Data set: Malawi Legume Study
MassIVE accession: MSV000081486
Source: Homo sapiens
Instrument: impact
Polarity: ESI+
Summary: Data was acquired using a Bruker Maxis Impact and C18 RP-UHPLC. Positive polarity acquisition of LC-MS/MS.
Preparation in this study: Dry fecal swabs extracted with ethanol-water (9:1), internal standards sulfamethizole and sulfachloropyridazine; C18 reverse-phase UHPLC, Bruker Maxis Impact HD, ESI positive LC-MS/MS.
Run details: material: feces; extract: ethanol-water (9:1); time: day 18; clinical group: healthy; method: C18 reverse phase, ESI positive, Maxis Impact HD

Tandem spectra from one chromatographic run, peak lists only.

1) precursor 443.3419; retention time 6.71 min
120.0795[48]; 161.1356[50]; 166.0879[63]
178.8907[50]; 183.0446[62]; 271.1422[48]
307.9023[54]; 312.8242[63]; 317.2004[69]
318.2661[71]; 338.3022[50]; 338.9555[54]
349.7453[100]; 435.3195[48]

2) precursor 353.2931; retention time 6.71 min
81.0717[77]; 86.0985[70]; 90.0929[54]
90.9783[63]; 149.1410[61]; 231.0549[65]
245.2135[100]; 263.2389[75]; 293.2817[58]
312.1143[61]; 331.3051[82]; 335.2764[58]
337.2567[58]; 351.7005[72]

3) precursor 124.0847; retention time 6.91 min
104.0070[11]; 124.0874[100]

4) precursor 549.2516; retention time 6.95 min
419.1929[6]; 419.2226[5]; 420.2590[5]
421.2442[18]; 422.2503[5]; 433.2022[22]
448.2266[6]; 462.1948[7]; 481.9290[5]
493.2600[9]; 520.2776[5]; 521.2597[27]
546.4843[6]; 549.2501[100]

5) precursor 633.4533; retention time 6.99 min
167.0275[6]; 181.0024[6]; 184.0752[11]
191.1838[5]; 192.1169[7]; 199.0261[8]
253.0552[5]; 264.2744[7]; 327.0852[5]
350.2491[6]; 459.4323[7]; 494.4993[14]
565.1720[6]; 633.4594[100]

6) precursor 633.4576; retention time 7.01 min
233.0884[5]; 266.2865[5]; 299.0686[5]
301.2078[5]; 301.2684[5]; 367.2001[5]
473.3706[6]; 480.0146[5]; 483.1788[6]
494.4954[5]; 495.4868[5]; 495.5185[6]
631.3604[6]; 633.4576[100]

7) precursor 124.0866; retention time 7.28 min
123.0746[5]; 123.1167[6]; 124.0419[7]
124.0877[100]

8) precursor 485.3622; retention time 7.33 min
98.9846[22]; 117.0893[25]; 148.0873[15]
176.1353[17]; 195.0003[18]; 211.0755[15]
216.0883[15]; 299.2454[21]; 313.2748[100]
315.0975[15]; 385.0480[16]; 451.2861[16]
483.2183[30]; 483.3865[31]

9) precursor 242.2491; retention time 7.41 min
82.9424[7]; 84.0785[9]; 111.1207[6]
138.1289[6]; 139.1157[8]; 230.1086[4]
235.1205[5]; 242.2514[100]

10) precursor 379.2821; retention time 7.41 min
118.0878[6]; 133.1015[2]; 161.1323[2]
185.0876[4]; 190.9035[3]; 233.1409[3]
319.3104[3]; 329.7984[3]; 336.3223[2]
339.2878[5]; 356.1510[3]; 357.2464[2]
361.3407[4]; 379.2869[100]

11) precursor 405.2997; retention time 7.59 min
81.0169[2]; 95.0907[3]; 107.0854[1]
121.0593[1]; 166.0876[1]; 253.0770[2]
303.2199[3]; 324.2979[2]; 339.2259[4]
360.3257[13]; 361.3240[4]; 362.0086[2]
403.2279[2]; 405.2989[100]

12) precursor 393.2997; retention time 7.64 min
86.0957[4]; 111.0336[2]; 132.0988[4]
266.0999[2]; 291.1328[2]; 294.2455[2]
305.2490[2]; 328.2403[2]; 353.2864[3]
353.3098[2]; 375.3380[2]; 391.2167[3]
391.3182[14]; 393.2992[100]
